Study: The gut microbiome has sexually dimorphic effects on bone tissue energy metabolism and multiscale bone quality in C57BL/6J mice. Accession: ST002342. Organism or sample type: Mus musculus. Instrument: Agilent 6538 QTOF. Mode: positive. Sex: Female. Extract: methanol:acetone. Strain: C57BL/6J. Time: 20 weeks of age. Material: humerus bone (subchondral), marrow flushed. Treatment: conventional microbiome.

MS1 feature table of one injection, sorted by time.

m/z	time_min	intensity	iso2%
550.620	22.44	4.8e3	-
505.852	22.44	2.4e3	-
213.144	22.44	2.3e3	-
231.053	22.44	1.7e3	-
184.883	22.46	9.0e3	-
437.867	22.46	3.0e3	-
462.862	22.46	1.9e3	-
349.176	22.46	1.9e3	-
162.996	22.48	3.3e3	-
625.854	22.48	2.4e3	-
285.329	22.51	4.2e3	-
410.847	22.51	2.7e3	-
268.257	22.51	2.4e3	-
146.978	22.51	2.3e3	-
379.913	22.53	3.0e3	-
598.842	22.53	3.0e3	-
124.349	22.53	2.4e3	-
389.243	22.53	2.3e3	-
331.204	22.53	1.9e3	-
311.923	22.55	2.9e3	-
522.586	22.55	2.8e3	-
557.874	22.55	2.3e3	-
430.382	22.55	2.3e3	-
368.417	22.57	2.5e3	-
215.139	22.57	1.8e3	-
124.214	22.60	2.7e3	-
818.770	22.60	1.7e3	-
709.819	22.62	2.4e3	-
215.119	22.64	3.6e3	-
515.882	22.64	3.1e3	-
744.839	22.64	2.8e3	-
410.854	22.64	2.5e3	-
447.901	22.66	4.0e3	-
498.891	22.69	7.3e3	-
625.854	22.69	3.1e3	-
845.790	22.69	2.3e3	-
289.155	22.69	2.3e3	-
124.272	22.71	2.1e3	-
133.956	22.73	3.0e3	-
641.833	22.73	2.5e3	-
349.176	22.73	2.3e3	-
573.840	22.76	2.6e3	-
394.876	22.76	2.0e3	-
684.795	22.76	1.8e3	-
218.915	22.78	9.2e3	-
104.104	22.78	8.6e3	-
777.799	22.78	2.7e3	-
682.794	22.78	2.3e3	-
139.117	22.80	3.6e3	-
447.894	22.80	3.5e3	-
368.417	22.80	2.5e3	-
540.887	22.82	9.0e3	-
583.873	22.82	2.9e3	-
472.898	22.85	7.8e3	-
354.892	22.85	2.5e3	-
786.835	22.87	2.5e3	-
259.108	22.87	2.1e3	-
284.907	22.89	2.8e3	-
913.779	22.89	2.1e3	-
1016.789	22.91	2.4e3	-
694.824	22.94	3.4e3	-
336.925	22.96	8.2e3	-
404.912	22.96	7.1e3	-
750.783	22.96	3.0e3	-
124.210	22.96	1.8e3	-
437.190	22.98	4.5e3	-
598.842	22.98	4.2e3	-
854.816	22.98	2.8e3	-
116.106	22.98	2.5e3	-
546.823	22.98	2.1e3	-
682.794	23.01	2.6e3	-
954.745	23.01	2.4e3	-
991.789	23.01	1.9e3	-
128.140	23.05	3.0e3	-
718.845	23.05	2.2e3	-
744.839	23.10	5.1e3	-
215.119	23.12	3.7e3	-
298.022	23.12	2.2e3	-
227.037	23.12	2.1e3	-
410.847	23.14	2.8e3	-
116.102	23.14	2.4e3	-
106.955	23.14	2.2e3	-
1074.742	23.16	2.4e3	-
709.819	23.16	2.1e3	-
488.867	23.19	7.0e3	-
422.875	23.19	3.8e3	-
146.978	23.19	2.8e3	-
226.158	23.21	8.8e3	-
802.797	23.21	2.9e3	-
886.762	23.23	2.8e3	-
1058.772	23.23	2.1e3	-
101.114	23.28	3.0e3	-
352.890	23.30	7.9e3	-
556.856	23.30	7.6e3	-
682.794	23.30	3.0e3	-
1168.735	23.30	2.7e3	-
692.827	23.35	8.6e3	-
490.861	23.35	3.0e3	-
431.913	23.35	2.4e3	-
744.839	23.37	6.3e3	-
830.796	23.37	3.1e3	-
447.894	23.37	2.8e3	-
624.837	23.41	7.8e3	-
558.852	23.41	2.9e3	-
923.805	23.41	2.6e3	-
1246.745	23.44	3.5e3	-
1168.732	23.44	2.9e3	-
896.785	23.46	6.4e3	-
948.804	23.46	4.1e3	-
1100.747	23.46	4.0e3	-
676.854	23.48	7.5e3	-
880.817	23.48	3.8e3	-
938.770	23.48	3.1e3	-
787.831	23.48	2.9e3	-
1236.721	23.48	2.6e3	-
922.802	23.48	2.4e3	-
907.819	23.48	2.2e3	-
227.950	23.50	6.0e3	-
964.773	23.50	5.0e3	-
626.838	23.50	2.9e3	-
1314.734	23.50	2.6e3	-
1084.775	23.50	2.3e3	-
802.788	23.50	2.1e3	-
404.912	23.53	7.2e3	-
855.818	23.53	3.0e3	-
124.160	23.53	2.8e3	-
1006.759	23.53	2.5e3	-
1152.762	23.53	2.3e3	-
1042.790	23.55	6.8e3	-
828.802	23.55	6.7e3	-
1110.775	23.55	5.6e3	-
515.882	23.55	2.5e3	-
734.812	23.55	2.2e3	-
550.620	23.55	2.0e3	-
760.812	23.57	8.8e3	-
139.117	23.57	4.4e3	-
974.801	23.60	8.4e3	-
812.830	23.60	4.4e3	-
762.809	23.62	3.1e3	-
298.965	23.62	3.0e3	-
1016.789	23.62	3.0e3	-
312.033	23.62	2.4e3	-
870.780	23.64	2.8e3	-
786.826	23.64	2.5e3	-
651.855	23.64	2.4e3	-
990.787	23.64	2.2e3	-
1178.760	23.66	4.2e3	-
1032.763	23.66	4.1e3	-
898.784	23.66	2.4e3	-
227.037	23.66	2.2e3	-
431.913	23.71	2.8e3	-
447.901	23.73	2.4e3	-
192.155	23.78	2.6e3	-
104.012	23.82	1.6e3	-
106.062	23.87	3.5e3	-
437.190	23.89	4.7e3	-
268.257	23.89	2.1e3	-
540.887	23.91	7.4e3	-
651.855	23.91	2.3e3	-
162.992	23.96	5.5e3	-
453.164	23.96	2.3e3	-
331.204	23.96	2.1e3	-
437.183	23.98	4.6e3	-
231.058	23.98	2.5e3	-
161.013	23.98	2.5e3	-
431.913	23.98	2.1e3	-
166.128	24.05	4.7e3	-
839.832	24.05	2.0e3	-
666.822	24.05	1.9e3	-
389.243	24.07	2.6e3	-
854.809	24.10	1.8e3	-
298.965	24.12	3.5e3	-
102.246	24.14	1.4e3	-
133.956	24.16	3.2e3	-
254.244	24.19	2.0e3	-
269.991	24.21	2.3e3	-
162.996	24.23	6.1e3	-
703.855	24.25	2.0e3	-
854.808	24.25	1.9e3	-
227.037	24.28	2.0e3	-
802.788	24.28	1.6e3	-
744.848	24.32	2.8e3	-
284.907	24.32	2.4e3	-
166.128	24.34	3.1e3	-
213.144	24.34	2.3e3	-
254.244	24.34	2.0e3	-
447.901	24.34	2.0e3	-
204.058	24.34	1.9e3	-
102.222	24.34	1.8e3	-
1032.763	24.39	2.3e3	-
146.978	24.41	2.7e3	-
102.267	24.41	1.6e3	-
404.905	24.46	3.9e3	-
583.873	24.46	2.9e3	-
268.257	24.46	2.0e3	-
870.776	24.46	1.7e3	-
217.041	24.48	1.7e3	-
162.992	24.50	6.4e3	-
102.250	24.55	1.6e3	-
120.078	24.57	1.8e3	-
162.996	24.59	6.3e3	-
447.901	24.62	2.0e3	-
106.952	24.62	1.9e3	-
102.278	24.62	1.8e3	-
343.216	24.62	1.5e3	-
608.875	24.69	4.2e3	-
855.822	24.69	1.5e3	-
323.039	24.69	1.4e3	-
315.187	24.71	1.5e3	-
102.243	24.75	1.7e3	-
262.129	24.75	1.5e3	-
298.971	24.78	3.6e3	-
102.274	24.80	1.6e3	-
855.815	24.84	1.6e3	-
